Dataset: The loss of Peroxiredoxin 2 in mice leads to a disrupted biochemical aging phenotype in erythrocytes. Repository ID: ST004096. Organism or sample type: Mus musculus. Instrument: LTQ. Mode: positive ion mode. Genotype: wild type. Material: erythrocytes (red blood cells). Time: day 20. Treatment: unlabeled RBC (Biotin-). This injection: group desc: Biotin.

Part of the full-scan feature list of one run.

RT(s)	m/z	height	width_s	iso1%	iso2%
318	530.3	2.6e4	2	-	-
318	560.6	2.6e4	2	-	-
318	465.2	2.2e4	4	-	-
318	902.3	2.1e4	5	-	-
318	504.5	2.1e4	7	-	-
318	601.5	2.0e4	3	-	-
318	725.7	1.9e4	4	-	-
318	558.3	1.5e4	8	-	-
319	458.1	8.1e4	2	-	-
319	244.1	5.0e4	6	-	-
319	696.5	3.3e4	2	-	-
319	689.4	3.1e4	13	-	-
319	630.4	2.9e4	4	-	-
319	721.5	2.7e4	6	-	-
319	694.7	2.4e4	8	-	-
319	460.2	2.1e4	8	-	-
319	658.3	1.6e4	2	-	-
319	880.3	1.4e4	3	-	-
319	728.0	6.3e4	3	-	-
319	748.1	4.2e4	3	-	-
319	733.1	2.9e4	2	-	-
319	730.8	2.7e4	3	-	-
319	671.5	2.6e4	2	-	-
319	881.9	2.6e4	4	-	-
319	616.3	2.5e4	6	-	-
319	725.2	2.5e4	5	-	-
319	631.4	2.0e4	4	-	-
319	668.6	1.9e4	4	-	-
319	223.3	1.8e4	3	-	-
319	564.3	1.5e4	5	-	-
320	378.2	5.5e4	4	-	-
320	256.2	5.2e4	7	-	-
320	415.2	5.1e4	3	-	-
320	702.3	4.1e4	4	-	-
320	732.3	3.5e4	3	-	-
320	727.1	3.4e4	2	-	-
320	532.2	3.3e4	6	-	-
320	509.2	2.8e4	3	-	-
320	640.6	2.4e4	2	-	-
320	496.0	2.3e4	6	-	-
320	517.4	2.1e4	4	-	-
320	569.5	1.9e4	6	-	-
320	527.2	1.8e4	3	-	-
320	674.9	1.8e4	4	-	-
320	586.3	1.6e4	7	-	-
320	870.7	1.5e4	3	-	-
320	706.0	1.5e4	4	-	-
320	827.0	8.7e4	2	-	-
320	825.3	7.8e4	3	-	-
320	826.4	7.5e4	2	-	-
320	805.1	7.4e4	2	-	-
320	390.4	6.1e4	4	-	-
320	808.7	5.9e4	2	-	-
320	409.3	5.6e4	8	-	-
320	432.5	5.3e4	4	-	-
320	104.2	5.0e4	4	-	-
320	838.4	5.0e4	6	-	-
320	849.4	4.8e4	3	-	-
320	533.4	3.3e4	9	-	-
320	767.4	3.0e4	11	-	-
320	799.5	2.9e4	6	-	-
320	823.4	2.5e4	4	-	-
320	561.6	2.2e4	3	-	-
320	132.4	2.2e4	4	-	-
320	622.5	2.1e4	5	-	-
320	877.0	1.8e4	4	-	-
320	620.4	1.8e4	3	-	-
320	678.4	1.6e4	5	-	-
320	565.7	1.5e4	4	-	-
320	292.1	6.7e4	3	-	-
320	511.4	5.5e4	2	38	-
320	286.2	5.4e4	3	-	-
320	611.3	4.9e4	7	-	-
320	264.2	3.8e4	4	-	-
320	822.8	3.5e4	2	-	-
320	159.1	3.3e4	9	-	-
320	741.4	3.0e4	6	-	-
320	507.2	2.8e4	7	-	-
320	510.2	2.8e4	6	-	-
320	664.2	2.7e4	5	-	-
320	784.0	2.7e4	3	-	-
320	734.7	2.3e4	4	-	-
320	577.4	2.3e4	12	-	-
320	192.2	2.1e4	14	-	-
320	615.5	1.9e4	4	-	-
320	624.5	1.7e4	4	-	-
320	632.8	1.6e4	5	-	-
321	291.3	7.4e4	3	-	-
321	756.4	6.9e4	2	46	-
321	821.8	3.2e4	5	-	-
321	667.8	2.4e4	3	-	-
321	817.4	2.2e4	4	-	-
321	693.5	1.9e4	3	-	-
321	616.6	1.8e4	4	-	-
321	383.2	8.5e4	5	-	-
321	406.3	7.8e4	3	-	-
321	289.3	7.1e4	3	-	-
321	758.9	6.9e4	2	-	-
321	349.3	4.5e4	2	-	-
321	782.0	3.6e4	6	-	-
321	808.3	3.0e4	3	-	-
321	794.9	2.9e4	4	-	-
321	793.4	2.6e4	6	-	-
321	155.1	2.4e4	10	-	-
321	739.3	1.9e4	5	-	-
321	634.7	1.9e4	4	-	-
322	438.0	7.9e4	3	-	-
322	425.2	6.1e4	9	-	-
322	480.1	4.4e4	3	-	-
322	609.6	3.9e4	5	-	-
322	462.2	3.3e4	3	-	-
322	761.9	3.2e4	3	-	-
322	487.2	3.1e4	3	-	-
322	716.2	3.0e4	3	-	-
322	178.2	2.7e4	15	-	-
322	240.2	2.5e4	8	-	-
322	645.5	2.4e4	3	-	-
322	769.4	2.2e4	2	-	-
322	350.3	2.1e4	11	-	-
322	540.1	1.6e4	3	-	-
322	300.2	7.5e4	9	-	-
322	447.3	5.9e4	7	-	-
322	331.3	4.2e4	5	-	-
322	317.2	4.1e4	9	-	-
322	262.1	3.9e4	3	-	-
322	779.6	3.8e4	4	-	-
322	711.3	1.9e4	3	-	-
322	145.2	1.2e4	2	-	-
322	519.6	8.7e4	3	-	-
322	458.2	8.5e4	2	44	-
322	271.2	6.4e4	4	-	-
322	412.4	6.3e4	4	-	-
322	785.5	6.0e4	3	-	-
322	379.2	5.8e4	3	-	-
322	293.3	5.8e4	4	-	-
322	500.1	5.4e4	2	-	-
322	502.2	3.7e4	3	-	-
322	807.0	3.3e4	5	-	-
322	789.4	3.3e4	3	-	-
322	703.4	2.2e4	7	-	-
322	888.2	2.2e4	3	-	-
322	714.0	2.1e4	3	-	-
322	254.2	1.9e4	18	-	-
322	614.5	1.7e4	4	-	-
322	238.3	1.3e4	2	-	-
323	305.2	8.5e4	2	-	-
323	303.4	8.1e4	2	-	-
323	386.2	7.8e4	3	-	-
323	309.3	7.1e4	2	-	-
323	316.1	6.7e4	5	-	-
323	476.2	5.5e4	3	-	-
323	392.2	5.3e4	7	-	-
323	287.0	5.1e4	2	-	-
323	241.2	4.1e4	14	-	-
323	270.2	3.2e4	11	-	-
323	708.5	2.5e4	4	-	-
323	904.6	2.1e4	4	-	-
323	879.5	2.1e4	4	-	-
323	541.3	2.0e4	9	-	-
323	508.3	1.6e4	3	-	-
323	731.4	1.6e4	3	-	-
323	449.4	5.2e4	5	-	-
323	493.4	4.7e4	8	-	-
323	817.7	3.2e4	5	-	-
323	745.5	3.0e4	6	-	-
323	374.2	3.0e4	8	-	-
323	537.4	2.6e4	5	-	-
323	576.2	2.2e4	8	-	-
323	728.6	2.2e4	4	-	-
323	709.4	2.0e4	2	-	-
323	621.5	1.6e4	5	-	-
323	695.5	1.3e4	4	-	-
324	825.8	8.0e4	2	-	-
324	806.6	7.3e4	7	-	-
324	824.0	6.3e4	4	-	-
324	819.6	5.1e4	2	79	-
324	843.2	4.8e4	3	-	-
324	828.2	4.7e4	4	-	-
324	818.6	4.4e4	4	-	-
324	665.4	3.2e4	7	-	-
324	874.3	3.0e4	4	-	-
324	721.5	2.9e4	5	-	-
324	831.2	2.8e4	2	-	-
324	533.5	2.8e4	6	-	-
324	848.7	2.6e4	7	-	-
324	697.2	2.5e4	2	-	-
324	750.5	2.4e4	2	-	-
324	857.6	2.4e4	4	-	-
324	686.8	2.1e4	3	-	-
324	436.2	6.3e4	6	-	-
324	469.3	4.1e4	4	-	-
324	797.6	3.9e4	8	-	-
324	236.2	2.6e4	9	-	-
324	734.6	2.1e4	7	-	-
324	700.4	1.7e4	9	-	-
324	663.5	1.2e4	5	-	-
324	197.1	5.0e4	24	-	-
324	352.3	4.5e4	3	-	-
324	452.2	3.8e4	5	-	-
324	501.6	3.7e4	2	-	-
